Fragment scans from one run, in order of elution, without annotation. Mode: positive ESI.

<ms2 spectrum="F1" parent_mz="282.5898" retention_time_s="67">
<MZ>109.131 123.115 125.015 128.070 135.131 136.960 139.029 141.181 149.093 151.133 153.085 155.996 163.126 164.962 165.161 168.209 172.991 177.156 181.127 183.031 191.089 192.133 198.154 203.147 223.147 225.131 227.161 241.834 245.199 247.193 248.158 263.143 263.959 264.204 265.217 266.242</MZ>
<y>25 3 6 4 17 6 6 3 11 13 6 3 17 5 5 4 6 5 5 5 4 6 9 4 5 4 5 3 9 100 10 23 6 7 81 17</y>
</ms2>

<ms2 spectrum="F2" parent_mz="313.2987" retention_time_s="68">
<MZ>100.085 113.074 125.053 133.178 134.022 135.156 161.083 168.997 173.178 186.959 189.185 194.022 196.123 197.084 199.147 200.240 214.251 215.084 219.272 239.175 240.960 245.866 250.116 257.175 259.272 263.232 267.218 268.124 276.928 277.183 279.272 281.147 295.146 296.114 297.197 307.335</MZ>
<y>49 35 21 48 34 49 30 37 36 39 23 26 30 38 33 24 33 22 45 61 29 21 28 100 23 21 24 37 41 49 59 33 77 41 61 34</y>
</ms2>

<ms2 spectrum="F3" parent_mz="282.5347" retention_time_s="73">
<MZ>109.048 114.070 121.085 123.139 135.086 137.060 139.129 142.142 149.077 151.129 153.081 162.966 165.004 167.099 177.158 179.130 181.135 181.803 183.053 184.089 185.091 191.123 197.095 198.188 210.209 225.165 225.994 240.121 245.174 247.207 248.204 263.174 264.195 265.220 265.896 266.315</MZ>
<y>13 6 6 14 10 12 8 5 16 4 15 8 8 4 11 5 9 4 4 8 5 15 5 4 5 4 4 4 4 92 25 30 12 100 3 7</y>
</ms2>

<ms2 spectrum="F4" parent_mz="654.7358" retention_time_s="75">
<MZ>196.115 210.120 211.104 214.081 228.033 229.022 336.116 345.147 374.866 416.034 427.992 441.221 442.304 445.186 456.178 480.932 506.897 523.366 527.213 542.285 560.772 607.718 607.958 611.836 613.710 615.392 618.039 626.448 627.169 629.837 630.056 630.661 634.931 635.646 637.062 643.585</MZ>
<y>61 77 19 33 34 20 21 26 23 23 43 35 22 53 20 26 21 19 100 37 21 36 31 33 26 22 37 40 42 22 55 51 79 21 47 29</y>
</ms2>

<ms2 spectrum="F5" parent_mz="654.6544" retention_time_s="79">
<MZ>196.102 210.186 211.016 214.106 215.241 228.109 331.931 352.084 395.136 398.180 399.180 427.336 441.143 445.182 450.553 486.873 528.147 541.266 542.201 543.678 563.317 566.866 588.866 604.038 607.025 608.158 609.023 609.635 614.065 620.365 627.518 635.130 635.998 637.007 639.710 651.928</MZ>
<y>39 100 35 75 30 32 29 21 50 25 30 33 23 29 22 24 23 81 49 23 29 23 28 35 41 52 22 46 58 28 25 26 72 49 35 54</y>
</ms2>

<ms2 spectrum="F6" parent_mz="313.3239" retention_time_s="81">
<MZ>109.099 123.065 148.991 150.022 157.059 158.990 165.084 177.116 184.992 186.084 189.080 203.053 207.116 225.035 228.171 228.928 240.252 241.080 253.186 254.022 254.991 257.137 258.088 263.303 266.204 267.125 269.776 277.209 284.084 293.266 295.133 295.979 296.149 296.353 297.116 311.740</MZ>
<y>46 35 35 20 31 22 27 31 34 61 80 21 16 19 65 20 26 19 81 27 18 100 18 29 28 47 17 20 18 34 63 41 19 79 31 15</y>
</ms2>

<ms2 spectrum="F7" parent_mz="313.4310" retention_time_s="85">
<MZ>103.052 109.147 121.084 123.108 124.962 135.115 137.029 141.053 145.116 151.026 157.175 158.959 161.029 161.182 169.178 187.147 189.178 202.053 227.109 231.139 235.059 237.023 239.062 253.178 257.188 265.053 267.121 269.084 270.962 277.008 278.116 294.834 295.046 296.109 297.211 302.272</MZ>
<y>70 18 36 33 30 16 23 17 22 20 19 16 25 17 19 15 13 17 36 24 12 16 24 23 29 31 33 23 40 30 24 17 100 31 32 31</y>
</ms2>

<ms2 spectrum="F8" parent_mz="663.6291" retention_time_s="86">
<MZ>279.053 292.091 334.021 334.149 335.192 408.273 410.181 446.272 471.459 495.187 496.175 549.218 551.233 551.699 552.254 553.244 559.366 562.209 572.010 572.306 598.122 602.359 603.083 607.303 608.265 609.283 616.772 619.273 636.883 637.523 644.111 644.371 645.489 646.455 654.144 661.678</MZ>
<y>6 5 9 5 16 4 5 8 4 27 23 9 91 5 62 12 7 5 6 6 4 6 5 100 32 16 6 4 8 4 4 7 6 7 11 4</y>
</ms2>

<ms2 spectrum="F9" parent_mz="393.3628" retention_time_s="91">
<MZ>132.084 149.036 182.053 188.053 199.016 209.109 211.021 249.096 251.136 265.111 267.039 268.140 269.132 270.115 278.949 280.867 294.928 299.272 305.084 309.197 319.221 320.864 332.005 334.179 335.143 335.304 343.147 346.379 355.994 364.241 366.767 372.116 374.333 375.254 376.155 377.067</MZ>
<y>12 15 16 11 29 13 16 15 37 23 31 100 33 16 18 12 10 10 15 18 14 14 15 26 35 14 15 14 12 10 13 10 18 25 35 28</y>
</ms2>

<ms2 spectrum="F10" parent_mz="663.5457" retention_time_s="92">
<MZ>248.116 302.116 309.928 315.178 336.114 337.091 357.022 458.491 495.228 495.539 496.234 497.149 512.086 551.267 551.705 552.204 554.053 572.960 579.587 586.178 589.897 593.118 604.400 607.285 608.318 613.530 613.718 624.927 625.522 626.245 633.420 639.656 644.194 645.043 647.508 655.241</MZ>
<y>3 3 3 5 3 3 4 3 21 3 15 4 7 63 3 46 3 3 4 3 3 4 5 100 33 7 4 3 3 3 3 6 13 6 5 3</y>
</ms2>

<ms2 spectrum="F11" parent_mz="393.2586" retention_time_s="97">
<MZ>134.109 147.093 149.017 171.052 185.086 199.167 211.072 213.085 223.199 225.057 228.009 237.178 251.064 251.235 265.287 265.961 267.143 268.135 269.140 278.965 291.240 321.212 322.272 325.147 334.947 335.132 342.053 351.678 352.164 364.073 365.915 369.926 375.312 376.283 377.192 382.686</MZ>
<y>18 10 14 9 16 14 17 11 9 16 18 10 12 9 10 10 31 100 71 12 9 12 8 8 21 19 10 9 15 9 11 22 18 46 31 10</y>
</ms2>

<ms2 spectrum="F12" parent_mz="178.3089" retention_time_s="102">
<MZ>114.875 120.052 142.865 158.909 159.991</MZ>
<y>5 4 7 100 16</y>
</ms2>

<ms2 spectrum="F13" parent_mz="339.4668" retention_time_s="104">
<MZ>109.082 163.123 170.068 170.948 175.084 176.116 182.897 189.110 205.178 206.903 212.209 221.055 222.928 225.993 238.964 240.116 241.089 247.215 248.022 254.060 265.096 269.128 294.209 301.754 303.147 304.304 311.084 311.772 318.084 320.100 320.927 321.169 322.082 322.233 323.115 328.955</MZ>
<y>15 19 19 19 12 29 12 23 16 35 12 13 15 13 22 17 15 26 21 28 28 25 17 43 40 19 18 22 34 43 24 100 26 25 18 14</y>
</ms2>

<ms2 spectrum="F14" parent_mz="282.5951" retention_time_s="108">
<MZ>107.110 109.086 114.053 121.101 135.131 139.088 142.106 149.070 150.015 151.107 155.063 156.073 157.185 163.026 165.114 167.026 177.129 179.092 181.073 183.086 184.090 191.166 195.117 198.121 220.241 222.990 225.051 235.866 245.207 247.226 248.195 255.147 263.198 264.159 265.215 266.173</MZ>
<y>4 6 5 8 22 12 4 21 4 8 4 4 4 5 12 10 5 4 5 9 12 12 4 5 4 5 6 5 19 100 16 6 13 12 89 18</y>
</ms2>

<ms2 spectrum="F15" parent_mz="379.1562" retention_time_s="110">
<MZ>129.020 145.190 157.130 159.031 171.110 187.077 197.109 202.866 211.228 225.084 239.177 250.147 251.115 252.203 253.230 255.146 281.081 294.209 295.138 298.175 301.115 309.238 320.037 323.053 332.051 333.849 334.106 338.999 355.679 356.024 358.305 359.686 359.981 361.309 361.987 363.127</MZ>
<y>25 15 32 39 45 19 26 14 50 19 18 25 48 43 51 36 17 14 40 30 14 26 38 14 69 23 100 23 30 17 15 13 21 22 17 34</y>
</ms2>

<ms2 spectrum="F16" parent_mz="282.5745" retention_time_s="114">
<MZ>107.013 109.013 111.084 121.069 123.117 126.960 135.081 137.158 139.098 143.084 148.052 149.073 150.040 151.136 153.150 163.155 163.991 177.130 182.116 184.139 191.045 198.083 211.147 226.206 247.151 247.308 248.144 249.022 255.088 262.855 263.186 264.233 265.187 266.122 275.898 278.773</MZ>
<y>9 7 8 7 8 5 24 6 6 5 5 6 5 8 7 23 4 18 6 8 13 14 5 5 82 29 9 8 7 8 21 16 100 21 5 6</y>
</ms2>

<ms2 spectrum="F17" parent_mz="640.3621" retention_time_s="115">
<MZ>196.127 197.022 207.178 214.115 268.083 310.068 351.991 359.209 367.866 384.866 402.272 433.749 523.903 527.226 528.061 564.616 566.957 569.678 575.022 579.469 590.894 594.213 599.743 603.834 606.107 608.650 609.901 612.303 615.743 616.459 617.335 621.806 623.351 631.989 635.959 638.565</MZ>
<y>100 15 18 43 21 37 16 22 17 21 25 15 20 25 17 16 22 22 25 18 17 17 15 18 28 15 27 19 30 21 17 16 44 33 17 18</y>
</ms2>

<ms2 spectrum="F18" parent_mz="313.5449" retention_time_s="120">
<MZ>123.129 134.929 137.034 172.047 187.053 195.772 197.023 199.115 208.960 211.105 215.241 218.928 221.022 225.117 228.086 229.159 236.147 250.054 252.835 253.026 253.878 254.169 255.052 257.120 267.128 268.990 269.249 277.053 278.897 288.772 295.110 296.059 296.345 296.973 297.168 298.022</MZ>
<y>41 24 30 43 22 21 25 30 36 36 49 25 34 21 37 19 48 30 20 30 23 49 20 44 100 26 66 62 21 25 67 84 60 57 58 48</y>
</ms2>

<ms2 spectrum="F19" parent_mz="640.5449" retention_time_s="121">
<MZ>196.057 214.047 226.053 254.085 310.098 340.027 341.973 355.848 416.428 423.835 427.208 454.091 454.897 527.250 536.023 542.100 545.072 549.147 567.135 577.553 578.956 584.995 605.649 611.961 612.266 612.453 615.540 619.176 620.522 623.072 624.053 629.772 631.772 634.213 638.491 638.867</MZ>
<y>100 26 19 18 26 28 19 27 17 29 37 18 20 45 23 21 31 18 18 23 26 19 20 21 22 50 37 30 26 20 28 24 17 21 22 24</y>
</ms2>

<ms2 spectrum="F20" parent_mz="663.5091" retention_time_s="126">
<MZ>334.106 336.075 338.171 339.959 463.866 491.929 495.195 496.330 520.999 532.209 549.153 551.266 552.228 582.741 593.928 600.017 601.303 601.993 602.408 603.276 606.242 607.335 608.349 615.553 615.888 618.147 626.527 628.303 638.841 643.944 644.285 644.799 645.966 646.204 647.306 648.432</MZ>
<y>17 11 6 6 4 4 20 7 5 6 4 88 23 9 4 8 7 4 4 9 6 100 31 4 4 5 4 6 9 4 5 6 5 9 5 7</y>
</ms2>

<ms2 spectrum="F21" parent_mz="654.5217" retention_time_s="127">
<MZ>196.107 210.103 213.988 215.116 328.272 329.990 342.178 359.164 364.835 374.022 388.178 457.961 463.027 497.338 526.960 540.709 541.203 556.085 567.053 590.178 593.148 594.241 596.056 607.989 612.063 613.459 615.079 616.740 619.115 620.678 625.941 626.288 634.746 635.457 635.813 637.102</MZ>
<y>100 68 23 17 15 14 15 20 16 18 19 20 20 14 14 23 32 14 19 15 14 25 36 19 17 13 15 17 20 25 20 16 30 31 18 22</y>
</ms2>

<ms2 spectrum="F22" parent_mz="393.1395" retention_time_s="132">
<MZ>149.000 156.995 187.108 199.119 225.036 233.117 239.053 240.928 249.194 251.093 265.012 267.142 268.061 268.278 269.058 274.178 278.777 295.239 323.371 332.109 334.943 335.147 339.179 351.147 358.897 370.886 374.322 375.319 375.942 376.258 377.397 380.147 380.835 388.926 390.091 391.178</MZ>
<y>23 12 12 15 23 19 15 26 29 32 14 30 100 30 34 11 11 13 11 11 34 10 19 10 24 13 18 28 14 68 16 18 10 19 11 15</y>
</ms2>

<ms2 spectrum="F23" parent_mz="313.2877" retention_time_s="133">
<MZ>102.991 111.084 133.178 138.897 154.897 167.022 172.214 173.124 175.041 186.928 199.090 207.240 209.810 215.022 222.178 231.133 239.092 241.053 250.959 253.124 255.188 265.928 267.078 268.303 268.959 279.240 284.874 288.908 289.811 293.214 294.147 295.138 295.772 296.265 306.243 311.359</MZ>
<y>23 25 30 19 16 35 17 29 24 33 25 16 18 15 22 21 29 23 17 63 38 36 33 19 34 32 20 16 19 17 22 100 19 40 30 20</y>
</ms2>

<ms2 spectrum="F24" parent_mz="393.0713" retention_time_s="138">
<MZ>149.025 166.977 199.176 201.044 211.116 213.205 251.247 253.116 260.129 267.111 268.124 269.147 278.949 279.154 279.991 281.080 295.147 295.772 314.053 333.022 334.128 335.076 345.053 352.082 366.803 371.110 371.310 371.894 373.026 373.367 374.236 375.162 375.669 376.198 376.739 377.295</MZ>
<y>62 59 18 26 18 28 21 22 26 79 100 45 16 17 27 30 18 20 16 16 18 44 15 17 16 15 19 29 20 28 28 20 15 53 16 35</y>
</ms2>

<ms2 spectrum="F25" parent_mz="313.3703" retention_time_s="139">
<MZ>117.048 120.964 124.991 135.053 145.053 157.053 159.064 162.146 164.939 172.118 173.202 183.231 185.178 190.983 200.928 227.153 228.022 231.023 236.272 236.928 239.022 240.178 249.116 251.134 253.121 257.090 266.211 267.142 269.147 273.036 281.147 294.177 295.123 296.244 297.118 297.990</MZ>
<y>16 26 20 13 29 47 49 19 16 13 22 20 16 58 18 16 15 29 29 22 36 31 24 18 31 18 21 43 28 16 18 29 100 75 44 41</y>
</ms2>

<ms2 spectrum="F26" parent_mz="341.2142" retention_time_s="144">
<MZ>103.013 111.100 123.088 135.084 140.147 147.017 149.147 175.147 177.022 178.041 184.023 184.992 191.115 195.022 203.147 211.085 213.147 224.959 249.209 259.084 263.177 271.240 282.122 285.960 298.772 303.116 304.261 312.944 314.301 322.032 322.324 323.150 323.309 324.808 330.030 336.115</MZ>
<y>22 89 100 22 31 20 18 20 19 26 32 42 25 57 18 33 29 28 26 18 23 23 60 26 35 63 32 28 26 49 23 58 40 26 60 18</y>
</ms2>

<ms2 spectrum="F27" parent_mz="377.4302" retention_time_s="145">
<MZ>118.867 131.053 155.022 160.147 162.928 197.242 209.116 235.022 249.056 251.189 252.137 253.120 272.022 276.002 293.269 294.209 307.117 308.679 311.991 314.053 331.750 331.978 334.219 335.257 336.790 339.866 355.156 355.372 355.991 357.883 359.214 360.112 361.107 364.897 369.116 375.721</MZ>
<y>10 7 8 10 11 34 23 7 19 100 32 17 12 8 8 8 12 10 10 7 7 14 20 13 21 11 20 15 13 15 7 25 9 19 8 14</y>
</ms2>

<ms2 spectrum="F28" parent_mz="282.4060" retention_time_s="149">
<MZ>107.110 111.143 121.093 121.160 123.153 125.062 135.149 137.059 139.085 142.068 147.040 149.080 161.077 163.091 163.203 165.128 167.174 169.991 171.154 177.120 178.170 179.077 181.135 184.133 191.192 198.208 209.146 229.053 245.153 247.195 248.158 255.022 263.276 264.169 265.209 266.163</MZ>
<y>6 5 16 3 6 7 21 4 16 5 4 13 10 20 5 9 5 4 5 24 3 9 12 5 4 10 5 3 10 100 13 7 17 5 66 10</y>
</ms2>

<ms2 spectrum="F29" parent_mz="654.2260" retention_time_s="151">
<MZ>195.968 210.119 227.954 313.866 324.235 335.209 336.116 338.180 427.241 474.403 496.178 519.960 522.241 548.148 550.679 552.176 554.647 559.429 565.867 570.866 574.834 577.507 590.162 595.808 599.086 608.180 615.181 617.827 619.866 626.384 631.366 634.747 635.522 635.983 636.933 637.278</MZ>
<y>39 75 40 27 41 35 44 46 35 39 48 37 63 46 40 52 32 52 27 43 43 44 58 83 33 31 42 57 31 100 68 41 60 48 91 27</y>
</ms2>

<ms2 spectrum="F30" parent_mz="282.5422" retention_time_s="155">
<MZ>107.095 111.010 111.959 114.134 123.059 125.045 128.093 136.929 137.156 141.084 142.106 143.153 149.104 151.164 153.030 161.104 163.055 165.093 169.115 177.103 181.005 191.230 195.167 210.109 212.165 212.911 225.116 226.180 241.178 245.200 247.162 248.221 262.989 264.170 265.191 266.137</MZ>
<y>5 15 7 9 14 10 8 6 5 6 8 7 10 10 8 7 7 7 8 15 6 13 9 5 7 5 5 5 5 9 100 19 10 9 74 18</y>
</ms2>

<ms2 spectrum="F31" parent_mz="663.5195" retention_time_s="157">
<MZ>294.022 334.038 335.133 336.086 413.200 467.179 475.960 495.257 496.267 524.959 551.326 551.781 552.255 552.553 553.255 561.367 588.304 592.960 603.016 606.710 607.270 608.335 611.085 616.904 617.212 617.772 618.010 623.617 624.429 627.053 633.297 636.305 638.898 641.194 643.928 646.226</MZ>
<y>8 8 12 8 9 7 8 30 19 8 100 7 31 14 12 8 8 8 10 9 93 30 15 8 10 8 11 8 7 7 7 9 10 13 9 7</y>
</ms2>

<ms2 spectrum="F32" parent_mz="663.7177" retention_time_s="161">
<MZ>223.907 231.897 301.178 331.980 406.741 478.245 478.494 495.241 496.292 497.168 549.112 549.709 551.263 552.246 553.121 561.339 569.119 574.071 583.834 584.897 587.960 589.491 598.741 606.214 607.341 608.308 617.477 620.749 626.838 632.337 637.647 640.928 643.908 644.431 644.771 645.948</MZ>
<y>6 6 6 7 7 6 11 27 31 7 11 8 96 49 6 7 8 7 7 6 8 11 6 6 100 32 6 7 5 10 7 11 6 12 6 8</y>
</ms2>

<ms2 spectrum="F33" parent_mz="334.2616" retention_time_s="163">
<MZ>155.022 173.897 188.896 195.835 212.022 219.116 220.021 223.024 226.085 231.834 234.053 237.866 253.209 255.960 256.306 258.115 260.928 264.968 273.022 276.022 277.982 278.897 283.932 285.147 288.240 290.022 291.083 292.022 311.709 312.048 313.304 314.174 315.090 316.128 317.111 319.210</MZ>
<y>25 30 15 21 19 18 12 43 18 14 24 33 24 46 40 12 16 16 20 12 32 42 11 32 13 35 16 38 14 27 36 71 100 33 41 18</y>
</ms2>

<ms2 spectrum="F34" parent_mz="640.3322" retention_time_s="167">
<MZ>196.184 210.116 214.088 238.928 256.772 311.025 337.084 382.147 403.928 427.273 470.084 483.992 486.053 500.678 511.835 513.928 527.229 551.022 565.053 569.897 573.084 582.959 585.807 592.148 592.826 594.913 599.558 602.940 605.416 605.929 610.053 611.522 612.293 620.864 621.621 624.901</MZ>
<y>100 17 85 19 19 16 19 18 17 45 16 54 17 20 19 29 29 21 29 23 42 21 21 19 65 40 18 19 19 25 44 24 40 16 19 17</y>
</ms2>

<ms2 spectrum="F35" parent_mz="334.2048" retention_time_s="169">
<MZ>129.928 165.935 173.967 200.897 209.990 217.209 225.053 234.960 236.003 236.990 239.978 249.022 257.272 262.993 269.211 273.006 279.179 280.019 283.143 285.039 290.048 306.272 308.055 308.278 310.866 312.147 314.012 314.207 314.730 314.945 316.153 316.994 326.960 328.147 329.053 330.084</MZ>
<y>47 22 45 20 29 18 34 21 38 26 46 20 19 22 30 65 18 35 18 33 45 24 19 23 22 18 36 41 31 28 100 63 27 20 21 21</y>
</ms2>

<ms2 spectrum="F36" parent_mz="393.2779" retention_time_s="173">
<MZ>113.056 148.992 171.053 185.053 223.094 241.193 242.137 251.091 253.085 264.178 266.141 267.186 268.097 269.191 271.122 280.005 283.257 284.345 308.127 308.980 309.244 322.221 323.227 330.918 332.032 334.013 335.141 350.195 351.087 357.928 369.928 371.894 374.923 376.244 377.334 390.056</MZ>
<y>17 20 24 38 14 24 13 51 47 19 19 33 100 45 14 19 16 28 16 13 20 29 23 29 17 27 42 13 20 13 13 30 30 32 14 15</y>
</ms2>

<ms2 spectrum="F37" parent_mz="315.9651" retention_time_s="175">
<MZ>103.083 115.010 123.157 128.048 154.069 158.959 167.990 184.142 196.835 203.147 227.147 229.056 233.272 245.053 245.866 254.241 255.090 256.175 257.147 258.064 258.214 260.209 267.178 268.073 269.971 277.896 293.709 295.116 296.294 297.104 297.301 297.862 298.336 298.928 299.267 303.179</MZ>
<y>6 17 100 16 15 15 22 35 7 13 11 7 13 11 20 11 19 11 9 7 6 14 9 8 13 6 16 11 21 32 17 27 8 16 17 9</y>
</ms2>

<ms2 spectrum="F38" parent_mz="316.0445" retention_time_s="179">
<MZ>102.097 107.106 114.915 123.991 163.023 164.022 184.209 196.961 201.147 202.084 204.209 211.117 215.178 217.072 224.960 243.178 254.230 255.043 256.210 268.112 269.147 278.867 281.056 284.928 287.116 289.022 291.897 295.215 296.225 297.048 297.338 297.993 299.103 313.178</MZ>
<y>100 6 5 2 6 3 7 7 4 3 3 6 3 7 4 3 4 6 3 4 2 3 6 3 3 5 3 2 11 2 2 4 15 3</y>
</ms2>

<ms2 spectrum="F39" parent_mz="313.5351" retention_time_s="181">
<MZ>111.114 114.116 123.073 145.149 159.134 172.178 175.022 176.022 177.015 182.147 188.055 189.052 190.959 203.932 205.991 211.928 218.771 227.255 228.264 237.184 239.178 257.147 258.241 266.115 267.096 269.209 278.994 281.053 283.335 293.825 294.992 295.266 296.289 297.079 298.022 299.895</MZ>
<y>8 6 8 29 6 4 8 4 100 6 28 12 7 7 6 9 4 6 7 4 4 4 4 12 52 5 5 4 4 4 5 4 14 20 4 4</y>
</ms2>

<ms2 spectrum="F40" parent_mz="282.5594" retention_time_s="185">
<MZ>100.087 111.045 123.088 125.057 135.136 137.120 139.136 141.023 149.076 163.174 164.209 165.179 165.985 167.069 174.990 177.148 180.866 184.114 184.971 191.149 199.053 204.112 210.115 212.116 213.047 222.991 238.959 239.151 247.175 248.226 253.178 254.960 261.765 263.175 265.208 266.182</MZ>
<y>5 18 6 8 10 5 11 6 8 18 3 4 6 7 4 8 4 3 7 5 6 3 5 4 4 4 4 6 100 17 4 3 4 21 85 11</y>
</ms2>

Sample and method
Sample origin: Fungi
Acquired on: amaZon X
Preparation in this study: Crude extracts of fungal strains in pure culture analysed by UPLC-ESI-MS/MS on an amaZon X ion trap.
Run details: material: crude extract of pure fungal culture; setting: root endosphere isolate; method: UPLC-ESI-MS/MS, amaZon X
Data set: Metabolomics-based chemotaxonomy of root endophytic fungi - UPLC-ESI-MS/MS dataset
